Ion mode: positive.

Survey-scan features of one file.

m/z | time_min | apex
703.694 | 16.27 | 4.5e1
102.094 | 16.27 | 4.2e1
542.442 | 16.28 | 1.4e2
697.439 | 16.28 | 1.3e2
677.673 | 16.28 | 6.3e1
369.319 | 16.28 | 5.2e1
497.484 | 16.30 | 1.3e2
495.468 | 16.30 | 1.1e2
513.516 | 16.30 | 7.9e1
1111.728 | 16.30 | 5.3e1
498.505 | 16.30 | 1.4e2
595.597 | 16.30 | 1.3e2
678.287 | 16.30 | 1.1e2
687.274 | 16.30 | 1.1e2
696.297 | 16.30 | 8.9e1
964.713 | 16.30 | 7.5e1
1109.695 | 16.30 | 6.4e1
610.756 | 16.30 | 5.9e1
1137.719 | 16.30 | 5.8e1
706.281 | 16.30 | 5.7e1
621.271 | 16.31 | 1.7e2
608.535 | 16.31 | 1.5e2
701.284 | 16.31 | 1.4e2
1251.525 | 16.31 | 1.1e2
1295.555 | 16.31 | 8.5e1
1269.502 | 16.31 | 7.1e1
1053.643 | 16.31 | 6.9e1
1309.550 | 16.31 | 6.7e1
721.268 | 16.31 | 6.6e1
1067.654 | 16.31 | 6.6e1
1113.715 | 16.31 | 6.0e1
661.224 | 16.31 | 5.8e1
1069.664 | 16.31 | 5.8e1
1081.669 | 16.31 | 5.6e1
688.267 | 16.31 | 5.5e1
1143.753 | 16.31 | 4.9e1
1100.719 | 16.31 | 4.8e1
1277.537 | 16.32 | 1.5e2
1280.559 | 16.32 | 1.4e2
1228.544 | 16.32 | 1.2e2
610.054 | 16.32 | 1.1e2
1264.563 | 16.32 | 1.0e2
637.269 | 16.32 | 1.0e2
654.268 | 16.32 | 8.8e1
648.317 | 16.32 | 8.6e1
1083.693 | 16.32 | 7.3e1
1307.553 | 16.32 | 6.7e1
1057.659 | 16.32 | 6.3e1
1095.676 | 16.32 | 5.9e1
1043.651 | 16.32 | 5.4e1
677.262 | 16.32 | 4.7e1
498.497 | 16.33 | 1.5e2
705.279 | 16.33 | 1.4e2
663.219 | 16.33 | 1.0e2
685.274 | 16.33 | 9.8e1
680.301 | 16.33 | 6.2e1
282.281 | 16.33 | 4.6e1
1151.737 | 16.33 | 4.4e1
703.271 | 16.34 | 7.3e1
540.429 | 16.34 | 6.8e1
651.278 | 16.34 | 6.7e1
143.966 | 16.34 | 6.2e1
557.457 | 16.35 | 1.5e2
920.689 | 16.35 | 1.5e2
335.282 | 16.35 | 1.3e2
349.295 | 16.35 | 5.0e1
186.982 | 16.35 | 5.0e1
589.531 | 16.35 | 1.7e2
505.439 | 16.35 | 1.4e2
736.506 | 16.35 | 8.4e1
605.272 | 16.35 | 6.3e1
971.603 | 16.35 | 6.3e1
486.506 | 16.35 | 5.9e1
714.559 | 16.35 | 5.1e1
547.497 | 16.36 | 1.4e2
555.565 | 16.36 | 1.3e2
436.388 | 16.36 | 1.2e2
511.504 | 16.36 | 1.1e2
940.583 | 16.36 | 1.0e2
996.617 | 16.36 | 7.0e1
102.088 | 16.36 | 5.7e1
442.430 | 16.36 | 5.6e1
412.389 | 16.36 | 5.3e1
624.631 | 16.37 | 1.9e2
454.387 | 16.37 | 1.8e2
900.523 | 16.37 | 1.7e2
595.590 | 16.37 | 1.6e2
664.665 | 16.37 | 1.6e2
860.493 | 16.37 | 1.2e2
702.540 | 16.37 | 1.2e2
881.611 | 16.37 | 1.1e2
419.357 | 16.37 | 8.2e1
947.504 | 16.37 | 6.9e1
922.712 | 16.37 | 4.7e1
379.307 | 16.38 | 1.7e2
558.497 | 16.38 | 1.7e2
668.605 | 16.38 | 1.3e2
663.638 | 16.38 | 1.1e2
696.613 | 16.38 | 1.1e2
541.433 | 16.38 | 9.8e1
655.566 | 16.38 | 8.1e1
500.414 | 16.38 | 7.9e1
457.352 | 16.38 | 7.2e1
670.584 | 16.39 | 1.7e2
674.644 | 16.39 | 1.3e2
640.583 | 16.39 | 1.2e2
559.496 | 16.39 | 1.1e2
486.395 | 16.39 | 9.0e1
661.640 | 16.39 | 8.9e1
456.438 | 16.39 | 8.9e1
527.531 | 16.39 | 8.3e1
357.262 | 16.39 | 8.1e1
641.568 | 16.39 | 7.8e1
556.578 | 16.39 | 7.7e1
434.365 | 16.39 | 7.3e1
429.321 | 16.39 | 6.9e1
336.300 | 16.39 | 6.8e1
427.393 | 16.39 | 6.3e1
338.342 | 16.39 | 5.8e1
554.445 | 16.39 | 5.7e1
413.379 | 16.39 | 5.2e1
149.027 | 16.39 | 4.5e1
509.480 | 16.40 | 1.9e2
837.588 | 16.40 | 1.7e2
589.540 | 16.40 | 1.7e2
642.589 | 16.40 | 1.5e2
490.426 | 16.40 | 1.5e2
481.441 | 16.40 | 1.3e2
678.677 | 16.40 | 1.3e2
690.674 | 16.40 | 1.3e2
425.376 | 16.40 | 1.2e2
649.630 | 16.40 | 1.1e2
448.378 | 16.40 | 1.1e2
367.307 | 16.40 | 1.1e2
540.439 | 16.40 | 8.1e1
513.522 | 16.40 | 7.5e1
497.380 | 16.40 | 7.3e1
882.618 | 16.40 | 6.7e1
853.562 | 16.40 | 6.1e1
363.287 | 16.40 | 6.1e1
585.485 | 16.41 | 1.6e2
635.618 | 16.41 | 1.4e2
627.536 | 16.41 | 1.2e2
419.348 | 16.41 | 8.5e1
838.606 | 16.41 | 8.3e1
457.359 | 16.41 | 8.2e1
415.308 | 16.41 | 7.9e1
355.302 | 16.41 | 7.7e1
673.554 | 16.41 | 7.0e1
846.638 | 16.41 | 6.4e1
368.316 | 16.41 | 6.1e1
705.698 | 16.41 | 5.6e1
653.679 | 16.41 | 5.5e1
382.332 | 16.41 | 4.5e1
398.368 | 16.41 | 4.4e1
674.650 | 16.41 | 1.3e2
698.629 | 16.41 | 1.2e2
473.372 | 16.41 | 1.1e2
637.642 | 16.41 | 1.0e2
446.360 | 16.41 | 8.0e1
389.294 | 16.41 | 6.9e1
420.358 | 16.41 | 6.3e1
353.289 | 16.41 | 6.1e1
603.553 | 16.42 | 1.8e2
529.428 | 16.42 | 1.7e2
612.540 | 16.42 | 1.6e2
452.410 | 16.42 | 1.5e2
666.640 | 16.42 | 1.4e2
502.431 | 16.42 | 1.4e2
572.435 | 16.42 | 1.3e2
484.488 | 16.42 | 1.0e2
474.390 | 16.42 | 9.1e1
471.373 | 16.42 | 7.5e1
413.292 | 16.42 | 5.9e1
730.711 | 16.42 | 5.5e1
391.297 | 16.43 | 1.7e2
529.437 | 16.43 | 1.6e2
491.426 | 16.43 | 1.5e2
463.396 | 16.43 | 1.4e2
436.381 | 16.43 | 1.1e2
692.684 | 16.43 | 1.0e2
673.634 | 16.43 | 7.3e1
389.289 | 16.43 | 7.0e1
407.334 | 16.43 | 6.9e1
718.697 | 16.43 | 6.7e1
921.711 | 16.43 | 5.4e1
291.255 | 16.43 | 5.3e1
514.539 | 16.43 | 4.2e1
489.399 | 16.44 | 1.7e2
587.505 | 16.44 | 1.7e2
793.563 | 16.44 | 1.7e2
477.412 | 16.44 | 1.6e2
598.528 | 16.44 | 1.6e2
599.522 | 16.44 | 1.2e2
439.390 | 16.44 | 1.2e2
610.532 | 16.44 | 1.1e2
380.327 | 16.44 | 9.1e1
513.515 | 16.44 | 9.0e1
584.603 | 16.44 | 8.3e1
802.619 | 16.44 | 8.2e1
675.651 | 16.44 | 7.9e1
426.400 | 16.44 | 6.8e1
420.364 | 16.44 | 6.6e1
660.507 | 16.44 | 6.5e1
102.094 | 16.44 | 5.7e1
927.253 | 16.44 | 3.9e1
573.477 | 16.45 | 1.9e2
527.432 | 16.45 | 1.5e2
437.383 | 16.45 | 1.4e2
619.593 | 16.45 | 1.4e2
461.385 | 16.45 | 1.4e2
483.462 | 16.45 | 1.0e2
645.604 | 16.45 | 9.5e1
527.540 | 16.45 | 7.3e1
809.542 | 16.45 | 6.8e1
417.318 | 16.45 | 6.5e1
791.592 | 16.45 | 6.2e1
402.298 | 16.45 | 6.1e1
803.636 | 16.45 | 5.3e1
442.437 | 16.45 | 5.0e1
349.296 | 16.45 | 4.7e1
816.612 | 16.45 | 4.2e1
505.440 | 16.46 | 1.7e2
531.453 | 16.46 | 1.7e2
517.433 | 16.46 | 1.5e2
616.465 | 16.46 | 8.7e1
457.366 | 16.46 | 7.7e1
458.369 | 16.46 | 6.1e1
514.528 | 16.46 | 6.0e1
663.469 | 16.46 | 5.9e1
765.508 | 16.46 | 5.7e1
598.629 | 16.46 | 5.6e1
718.549 | 16.46 | 5.0e1
486.495 | 16.46 | 4.6e1
547.496 | 16.46 | 1.8e2
449.381 | 16.46 | 1.6e2
635.625 | 16.46 | 1.2e2
488.410 | 16.46 | 1.1e2
499.401 | 16.46 | 1.1e2
473.380 | 16.46 | 1.1e2
583.591 | 16.46 | 1.1e2
411.363 | 16.46 | 1.0e2
569.461 | 16.46 | 8.3e1
725.630 | 16.46 | 5.9e1
500.520 | 16.46 | 5.1e1
485.492 | 16.46 | 5.0e1
313.242 | 16.46 | 4.7e1
575.529 | 16.47 | 1.8e2
621.604 | 16.47 | 1.7e2
561.513 | 16.47 | 1.6e2
749.541 | 16.47 | 1.6e2
585.496 | 16.47 | 1.5e2
609.613 | 16.47 | 1.5e2
684.602 | 16.47 | 1.4e2
475.395 | 16.47 | 1.4e2
758.596 | 16.47 | 8.9e1
397.336 | 16.47 | 8.2e1
403.306 | 16.47 | 6.8e1
716.550 | 16.47 | 5.6e1
720.727 | 16.47 | 5.1e1
416.322 | 16.47 | 4.6e1
533.475 | 16.48 | 1.7e2
421.352 | 16.48 | 8.8e1
483.381 | 16.48 | 7.8e1
714.680 | 16.48 | 6.4e1
639.663 | 16.48 | 5.8e1
456.374 | 16.48 | 5.2e1
382.337 | 16.48 | 4.8e1
398.368 | 16.48 | 4.3e1
509.481 | 16.49 | 1.6e2
445.333 | 16.49 | 1.6e2
459.366 | 16.49 | 1.3e2
462.401 | 16.49 | 1.2e2
393.319 | 16.49 | 9.1e1
471.377 | 16.49 | 8.8e1
394.344 | 16.49 | 7.6e1
925.255 | 16.49 | 6.4e1
412.387 | 16.49 | 6.0e1
431.341 | 16.49 | 5.8e1
635.604 | 16.50 | 1.5e2
501.405 | 16.50 | 1.3e2
597.499 | 16.50 | 1.1e2
685.585 | 16.50 | 1.1e2
649.641 | 16.50 | 1.0e2
692.699 | 16.50 | 8.3e1
429.325 | 16.50 | 7.6e1
679.682 | 16.50 | 7.3e1
413.282 | 16.50 | 5.0e1
567.561 | 16.51 | 1.8e2
599.515 | 16.51 | 1.4e2
659.517 | 16.51 | 9.9e1
411.359 | 16.51 | 9.8e1
661.622 | 16.51 | 9.8e1
667.563 | 16.51 | 8.8e1
586.443 | 16.51 | 6.7e1
924.261 | 16.51 | 5.1e1
658.615 | 16.52 | 1.6e2
503.425 | 16.52 | 1.5e2
514.428 | 16.52 | 1.1e2
484.489 | 16.52 | 1.0e2
697.589 | 16.52 | 8.0e1
434.370 | 16.52 | 7.8e1
408.365 | 16.52 | 7.1e1
630.474 | 16.52 | 6.2e1
674.642 | 16.52 | 1.7e2
491.419 | 16.52 | 1.6e2
545.475 | 16.52 | 1.5e2
631.579 | 16.52 | 1.5e2
511.503 | 16.52 | 1.1e2
357.272 | 16.52 | 1.1e2
555.457 | 16.52 | 1.1e2
735.459 | 16.52 | 9.2e1
611.627 | 16.52 | 9.0e1
556.464 | 16.53 | 1.9e2
513.419 | 16.53 | 1.3e2
672.637 | 16.53 | 1.3e2
666.673 | 16.53 | 1.2e2
367.311 | 16.53 | 1.1e2
354.293 | 16.53 | 7.6e1
674.508 | 16.53 | 6.5e1
456.459 | 16.53 | 5.3e1
352.304 | 16.53 | 5.1e1
571.471 | 16.54 | 1.7e2
586.524 | 16.54 | 1.7e2
455.397 | 16.54 | 1.6e2
445.328 | 16.54 | 1.6e2
661.485 | 16.54 | 1.6e2
598.523 | 16.54 | 1.5e2
688.661 | 16.54 | 1.3e2
483.458 | 16.54 | 1.2e2
686.645 | 16.54 | 1.1e2
617.590 | 16.54 | 1.1e2
625.205 | 16.54 | 9.4e1
500.418 | 16.54 | 8.1e1
637.546 | 16.54 | 8.1e1
417.324 | 16.54 | 6.7e1
570.599 | 16.54 | 6.5e1
426.404 | 16.54 | 6.5e1
677.477 | 16.54 | 6.3e1
615.167 | 16.54 | 6.1e1
405.322 | 16.54 | 6.0e1
729.578 | 16.54 | 5.5e1
921.706 | 16.54 | 5.2e1
768.679 | 16.54 | 4.8e1
626.538 | 16.55 | 1.8e2
529.433 | 16.55 | 1.7e2
584.502 | 16.55 | 1.7e2
617.473 | 16.55 | 1.6e2
559.482 | 16.55 | 1.5e2
410.351 | 16.55 | 1.3e2
614.181 | 16.55 | 1.2e2
655.556 | 16.55 | 1.1e2
645.597 | 16.55 | 1.1e2
533.480 | 16.56 | 1.6e2
543.449 | 16.56 | 1.4e2
624.198 | 16.56 | 1.3e2
643.553 | 16.56 | 1.2e2
641.554 | 16.56 | 1.2e2
429.318 | 16.56 | 7.7e1
392.308 | 16.56 | 6.4e1
499.514 | 16.56 | 5.3e1
678.676 | 16.57 | 1.4e2
453.419 | 16.57 | 8.3e1
102.088 | 16.57 | 8.0e1
793.561 | 16.57 | 6.1e1
618.459 | 16.57 | 5.3e1
683.189 | 16.57 | 1.3e2
685.196 | 16.57 | 1.2e2
709.220 | 16.57 | 1.2e2
610.519 | 16.57 | 1.1e2
707.212 | 16.57 | 8.9e1
471.369 | 16.57 | 8.5e1
626.195 | 16.57 | 7.2e1
728.187 | 16.57 | 6.6e1
472.378 | 16.57 | 6.2e1
654.216 | 16.57 | 6.0e1
336.294 | 16.57 | 4.9e1
713.199 | 16.57 | 3.9e1
601.520 | 16.58 | 1.7e2
716.189 | 16.58 | 1.6e2
619.586 | 16.58 | 1.5e2
732.182 | 16.58 | 1.1e2
704.696 | 16.58 | 1.0e2
394.345 | 16.58 | 8.0e1
718.186 | 16.58 | 7.9e1
711.205 | 16.58 | 5.7e1
617.576 | 16.59 | 1.2e2
408.362 | 16.59 | 6.9e1
450.399 | 16.60 | 1.6e2
712.634 | 16.60 | 9.9e1
345.249 | 16.60 | 7.4e1
481.438 | 16.61 | 1.9e2
530.447 | 16.61 | 1.7e2
559.477 | 16.61 | 1.4e2
497.486 | 16.61 | 1.1e2
419.354 | 16.61 | 1.1e2
411.365 | 16.61 | 8.9e1
422.369 | 16.61 | 8.3e1
706.711 | 16.61 | 7.0e1
598.618 | 16.61 | 6.7e1
